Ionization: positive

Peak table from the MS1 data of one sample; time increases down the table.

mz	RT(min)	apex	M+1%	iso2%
442.198	12.62	4.1e1	-	-
407.253	12.63	4.6e1	-	-
673.284	12.63	6.5e1	-	-
223.988	12.63	3.8e1	-	-
133.976	12.64	6.9e1	-	-
478.707	12.64	4.2e1	-	-
757.463	12.64	3.5e1	-	-
441.711	12.65	4.1e1	-	-
383.662	12.65	4.1e1	-	-
575.396	12.65	3.7e1	-	-
727.446	12.66	3.7e1	-	-
470.283	12.66	3.5e1	-	-
731.403	12.67	8.2e1	51	-
599.417	12.67	4.3e1	-	-
811.351	12.67	3.7e1	-	-
141.982	12.67	3.7e1	-	-
383.162	12.68	9.9e1	-	-
478.204	12.68	8.1e1	-	-
461.323	12.68	5.9e1	-	-
442.205	12.68	3.5e1	-	-
469.278	12.68	9.5e1	-	-
530.356	12.68	7.8e1	-	-
557.386	12.68	7.2e1	-	-
186.981	12.68	6.3e1	-	-
727.434	12.68	4.0e1	-	-
140.950	12.68	3.8e1	-	-
149.933	12.69	9.8e1	-	-
433.702	12.69	3.9e1	-	-
112.519	12.69	3.9e1	-	-
811.341	12.69	3.6e1	-	-
726.445	12.70	6.7e1	-	-
219.992	12.70	5.0e1	-	-
743.480	12.70	4.5e1	-	-
483.254	12.70	3.8e1	-	-
645.436	12.71	1.0e2	53	-
657.280	12.71	7.4e1	-	-
595.397	12.71	6.6e1	-	-
442.201	12.71	3.7e1	-	-
383.659	12.71	3.4e1	-	-
140.993	12.72	8.3e1	-	-
731.398	12.72	8.1e1	-	-
479.199	12.72	4.4e1	-	-
245.878	12.72	4.4e1	-	-
142.989	12.72	3.8e1	-	-
432.199	12.73	1.3e2	51	-
433.198	12.73	7.6e1	41	-
245.881	12.73	5.4e1	-	-
687.288	12.73	4.5e1	-	-
408.261	12.74	1.0e2	-	-
829.472	12.74	7.7e1	64	-
655.272	12.74	6.6e1	-	-
627.427	12.74	5.8e1	-	-
285.169	12.74	4.2e1	-	-
740.468	12.74	3.4e1	-	-
384.161	12.75	4.8e1	40	-
671.276	12.76	6.4e1	-	-
547.360	12.76	6.2e1	-	-
141.984	12.76	3.8e1	-	-
705.275	12.77	3.8e1	-	-
408.264	12.78	9.8e1	-	-
140.996	12.78	8.5e1	-	-
469.274	12.78	8.3e1	-	-
831.480	12.78	3.4e1	-	-
391.276	12.79	5.0e1	-	-
674.289	12.79	4.0e1	-	-
672.276	12.80	4.2e1	-	-
757.450	12.80	4.0e1	-	-
101.966	12.81	6.6e1	-	-
689.285	12.81	6.0e1	-	-
599.419	12.81	4.8e1	-	-
433.697	12.81	3.7e1	-	-
410.277	12.82	5.0e1	-	-
384.157	12.83	5.5e1	-	-
479.204	12.83	5.3e1	-	-
727.449	12.83	3.8e1	-	-
830.485	12.84	5.1e1	-	-
691.399	12.84	4.9e1	-	-
581.403	12.85	3.6e1	-	-
687.286	12.85	4.6e1	-	-
383.666	12.86	3.5e1	-	-
829.481	12.87	7.5e1	-	-
634.443	12.87	5.2e1	-	-
407.260	12.87	4.0e1	-	-
599.425	12.88	4.5e1	-	-
478.708	12.89	4.7e1	-	-
631.410	12.90	4.8e1	63	-
223.989	12.90	3.4e1	-	-
142.991	12.90	4.3e1	-	-
775.469	12.90	4.0e1	-	-
383.661	12.90	3.4e1	-	-
638.265	12.91	3.8e1	-	-
469.279	12.92	8.2e1	-	-
641.435	12.92	6.5e1	39	-
743.482	12.93	3.6e1	-	-
689.287	12.94	6.4e1	-	-
478.209	12.94	5.6e1	-	-
623.292	12.94	4.2e1	-	-
177.054	12.95	6.0e1	-	-
659.300	12.95	4.6e1	-	-
617.414	12.96	4.4e1	-	-
640.291	12.96	8.2e1	-	-
599.424	12.96	4.9e1	-	-
622.276	12.96	3.7e1	-	-
141.986	12.96	3.5e1	-	-
658.292	12.97	8.9e1	-	-
616.415	12.97	5.3e1	-	-
690.294	12.97	4.2e1	-	-
726.440	12.98	6.1e1	65	-
597.402	12.98	4.9e1	-	-
461.324	12.98	4.4e1	42	-
732.399	12.98	3.9e1	-	-
284.908	12.98	3.4e1	-	-
614.416	12.99	1.0e2	-	-
432.703	12.99	6.0e1	-	-
645.440	13.00	7.9e1	-	-
615.412	13.00	7.0e1	-	-
590.429	13.00	3.9e1	-	-
671.277	13.01	5.7e1	-	-
631.406	13.01	5.3e1	-	-
154.965	13.01	3.4e1	-	-
597.417	13.01	5.5e1	-	-
824.512	13.01	5.4e1	-	-
675.283	13.01	4.2e1	-	-
546.394	13.01	4.1e1	-	-
469.275	13.02	7.0e1	-	-
829.470	13.02	6.3e1	-	-
641.442	13.02	4.9e1	-	-
434.202	13.02	3.6e1	-	-
571.472	13.03	8.4e1	47	-
433.201	13.03	5.4e1	59	-
743.474	13.03	4.1e1	58	-
502.374	13.03	3.9e1	-	-
391.275	13.03	3.5e1	-	-
595.401	13.04	8.3e1	-	-
297.080	13.04	3.5e1	-	-
817.497	13.05	3.4e1	-	-
243.883	13.06	1.1e2	-	-
675.282	13.07	5.8e1	-	-
638.264	13.07	4.0e1	-	-
502.367	13.07	3.4e1	-	-
245.881	13.08	5.2e1	-	-
641.285	13.09	6.5e1	56	-
672.278	13.10	4.5e1	-	-
142.986	13.10	3.6e1	-	-
655.286	13.11	1.2e2	-	-
842.523	13.11	5.4e1	60	-
629.441	13.12	6.7e1	-	-
690.282	13.12	5.1e1	-	-
707.297	13.12	5.0e1	-	-
381.152	13.12	3.5e1	-	-
598.424	13.12	3.5e1	-	-
543.260	13.13	3.6e1	-	-
599.425	13.14	3.7e1	-	-
547.367	13.15	6.6e1	-	-
757.457	13.15	4.6e1	-	-
507.330	13.15	3.9e1	-	-
463.312	13.15	3.8e1	-	-
847.489	13.17	7.3e1	62	-
441.221	13.17	6.0e1	-	-
383.161	13.17	4.5e1	-	-
431.197	13.17	3.9e1	-	-
572.471	13.18	3.9e1	-	-
543.755	13.18	3.4e1	-	-
641.438	13.19	8.5e1	-	-
629.434	13.19	8.2e1	-	-
615.407	13.19	7.3e1	-	-
455.220	13.19	3.8e1	-	-
515.329	13.19	3.6e1	-	-
623.280	13.21	7.1e1	-	-
140.995	13.22	7.7e1	-	-
842.530	13.22	5.6e1	-	-
753.284	13.22	5.6e1	-	-
653.273	13.22	4.3e1	-	-
642.442	13.22	3.7e1	52	-
627.453	13.23	6.1e1	-	-
530.370	13.23	3.9e1	-	-
502.368	13.23	3.6e1	-	-
690.289	13.23	6.7e1	-	-
673.454	13.23	3.9e1	-	-
182.962	13.24	1.2e2	-	-
622.274	13.24	7.6e1	-	-
441.214	13.24	6.5e1	-	-
654.272	13.24	6.0e1	-	-
223.988	13.24	4.7e1	-	-
354.271	13.25	5.5e1	-	-
703.280	13.25	4.3e1	-	-
631.408	13.26	5.5e1	-	-
669.272	13.26	3.6e1	-	-
621.274	13.27	1.2e2	-	-
641.292	13.27	1.2e2	33	-
653.258	13.27	4.0e1	-	-
695.279	13.27	3.6e1	-	-
571.477	13.28	8.5e1	-	-
392.270	13.28	8.2e1	-	-
721.275	13.28	4.1e1	-	-
706.279	13.28	3.9e1	-	-
659.290	13.28	7.3e1	-	-
613.418	13.28	7.1e1	-	-
177.054	13.28	5.8e1	-	-
707.288	13.28	5.4e1	-	-
141.983	13.28	3.5e1	-	-
738.511	13.28	3.5e1	-	-
690.292	13.29	7.8e1	-	-
673.466	13.29	4.3e1	-	-
375.259	13.29	3.6e1	-	-
354.266	13.30	4.3e1	-	-
743.486	13.30	3.7e1	-	-
829.494	13.30	3.6e1	-	-
140.996	13.31	6.9e1	-	-
627.442	13.31	6.8e1	-	-
675.275	13.31	6.4e1	-	-
393.276	13.31	5.0e1	-	-
721.282	13.31	4.0e1	-	-
632.406	13.32	4.8e1	-	-
595.389	13.32	4.0e1	-	-
141.980	13.32	3.4e1	-	-
705.281	13.33	9.3e1	-	-
245.878	13.33	5.9e1	-	-
597.420	13.33	5.6e1	-	-
642.301	13.33	3.6e1	-	-
723.290	13.33	3.4e1	-	-
441.216	13.34	5.7e1	39	-
543.262	13.34	5.0e1	-	-
101.966	13.34	6.3e1	-	-
674.283	13.35	7.4e1	-	-
547.365	13.35	7.1e1	34	-
629.256	13.35	3.6e1	-	-
659.289	13.36	7.4e1	-	-
112.516	13.36	3.6e1	-	-
633.412	13.37	7.5e1	-	-
842.521	13.38	4.9e1	-	-
703.277	13.38	3.7e1	-	-
848.485	13.38	3.4e1	-	-
721.269	13.39	4.4e1	-	-
857.554	13.39	5.2e1	-	-
673.467	13.39	4.4e1	-	-
706.468	13.39	4.3e1	-	-
653.265	13.40	6.2e1	-	-
641.444	13.40	5.3e1	-	-
543.252	13.40	3.9e1	-	-
243.885	13.41	8.6e1	24	-
690.291	13.41	7.9e1	-	-
383.165	13.41	4.7e1	-	-
743.474	13.41	4.4e1	-	-
223.989	13.41	3.9e1	-	-
688.278	13.41	3.7e1	-	-
701.288	13.41	3.6e1	-	-
102.129	13.42	3.9e1	-	-
830.480	13.42	3.7e1	-	-
857.546	13.43	1.1e2	40	-
571.471	13.43	1.1e2	44	-
674.292	13.43	9.5e1	-	-
618.431	13.43	6.4e1	-	-
632.403	13.43	4.9e1	-	-
667.408	13.43	3.7e1	-	-
659.449	13.44	1.2e2	-	-
614.421	13.44	1.1e2	-	-
629.428	13.44	6.4e1	-	-
381.153	13.44	3.8e1	-	-
432.196	13.44	3.5e1	-	-
628.434	13.45	1.0e2	-	-
515.298	13.45	5.4e1	-	-
471.205	13.46	1.2e2	-	-
654.266	13.46	5.3e1	-	-
896.447	13.46	4.3e1	-	-
897.435	13.46	4.1e1	-	-
721.281	13.46	3.7e1	-	-
383.153	13.46	3.4e1	-	-
595.405	13.47	1.4e2	46	46
641.282	13.47	1.1e2	-	-
688.272	13.47	5.0e1	-	-
675.282	13.47	4.8e1	-	-
858.527	13.47	4.8e1	-	-
704.454	13.47	4.3e1	-	-
743.492	13.47	4.1e1	-	-
647.418	13.47	3.9e1	-	-
878.492	13.47	3.6e1	-	-
471.707	13.49	7.0e1	-	-
629.439	13.49	7.0e1	-	-
450.215	13.49	6.0e1	-	-
111.520	13.49	5.8e1	-	-
889.461	13.49	4.8e1	-	-
801.457	13.49	4.4e1	-	-
605.282	13.49	3.7e1	-	-
472.201	13.49	3.7e1	-	-
705.280	13.50	1.1e2	-	-
601.416	13.50	4.6e1	-	-
669.281	13.50	4.2e1	-	-
433.209	13.50	3.8e1	-	-
831.490	13.50	3.7e1	-	-
687.271	13.50	8.3e1	-	-
721.453	13.50	5.1e1	-	-
703.276	13.50	4.5e1	-	-
623.285	13.50	3.9e1	-	-
535.327	13.51	5.4e1	-	-
712.298	13.51	4.3e1	-	-
703.435	13.51	4.1e1	-	-
571.469	13.52	9.1e1	-	-
579.350	13.52	5.6e1	-	-
725.455	13.52	4.7e1	-	-
515.279	13.52	4.5e1	-	-
873.434	13.52	3.7e1	-	-
905.490	13.53	8.3e1	-	-
659.287	13.53	6.7e1	-	-
785.317	13.53	4.1e1	-	-
403.232	13.53	4.0e1	-	-
717.405	13.54	6.1e1	-	-
381.242	13.54	3.4e1	-	-
573.387	13.54	3.4e1	-	-
597.414	13.55	7.1e1	-	-
787.312	13.55	5.1e1	-	-
376.663	13.55	5.0e1	-	-
900.550	13.55	4.4e1	-	-
450.207	13.55	4.0e1	-	-
471.211	13.56	1.2e2	-	-
710.448	13.56	1.1e2	-	-
687.279	13.56	7.3e1	-	-
895.277	13.56	7.1e1	-	-
673.453	13.56	3.6e1	-	-
797.369	13.56	5.9e1	-	-
609.275	13.56	5.1e1	-	-
699.430	13.56	4.4e1	-	-
706.288	13.56	3.8e1	-	-
701.291	13.56	3.7e1	-	-
731.373	13.57	1.1e2	-	-
675.410	13.57	1.1e2	49	-
863.497	13.57	6.9e1	-	-
877.473	13.57	6.6e1	-	-
788.338	13.57	5.7e1	-	-
721.874	13.57	5.4e1	134	-
643.282	13.57	3.8e1	-	-
629.260	13.57	3.8e1	-	-
742.474	13.57	3.7e1	-	-
795.921	13.57	3.6e1	-	-
795.372	13.58	1.4e2	-	-
376.165	13.58	1.3e2	41	-
711.446	13.58	7.7e1	49	-
749.341	13.58	7.4e1	-	-
560.401	13.58	6.3e1	-	-
530.370	13.58	6.3e1	-	-
596.412	13.58	5.9e1	-	-
606.249	13.58	5.6e1	-	-
858.549	13.58	5.3e1	-	-
443.232	13.58	5.1e1	-	-
428.335	13.58	4.7e1	-	-
707.465	13.58	4.5e1	-	-
816.913	13.58	4.1e1	65	-
283.063	13.58	4.1e1	-	-
743.485	13.58	3.8e1	-	-
731.382	13.59	1.2e2	-	-
705.287	13.59	9.5e1	-	-
307.225	13.59	4.3e1	-	-
794.923	13.59	4.1e1	-	-
113.014	13.59	3.6e1	-	-
722.873	13.59	3.4e1	-	-
471.206	13.60	9.9e1	63	-
281.065	13.60	9.6e1	-	-
863.507	13.60	7.4e1	-	-
751.335	13.60	5.4e1	-	-
895.435	13.60	4.9e1	-	-
647.431	13.60	4.4e1	-	-
663.436	13.60	4.0e1	-	-
297.082	13.60	3.6e1	-	-
614.412	13.61	8.4e1	-	-
384.309	13.61	5.3e1	-	-
634.414	13.61	5.2e1	-	-
757.456	13.61	3.4e1	-	-
724.463	13.61	9.7e1	-	-
470.287	13.61	7.5e1	-	-
905.477	13.61	7.1e1	-	-
632.411	13.61	5.9e1	-	-
245.879	13.61	4.5e1	-	-
703.428	13.61	4.1e1	-	-
723.279	13.61	3.6e1	-	-
433.292	13.62	8.3e1	-	-
631.404	13.62	7.4e1	-	-
752.520	13.62	6.3e1	-	-
621.277	13.62	5.6e1	-	-
797.358	13.62	5.3e1	-	-
606.263	13.62	5.3e1	-	-
801.474	13.62	5.0e1	-	-
878.490	13.62	4.4e1	-	-
688.282	13.62	3.8e1	-	-
817.421	13.63	5.8e1	-	-
884.573	13.64	7.2e1	-	-
634.422	13.64	6.1e1	-	-
145.957	13.64	5.9e1	-	-
673.471	13.64	4.3e1	-	-
939.583	13.64	4.3e1	-	-
847.486	13.64	4.3e1	-	-
871.568	13.64	4.1e1	-	-
412.340	13.64	3.8e1	-	-
598.398	13.64	3.6e1	-	-
660.446	13.65	5.9e1	-	-
443.236	13.65	5.5e1	-	-
710.455	13.66	9.6e1	-	-
877.483	13.66	7.6e1	-	-
674.284	13.66	6.5e1	-	-
654.271	13.66	5.1e1	-	-
663.453	13.66	4.6e1	-	-
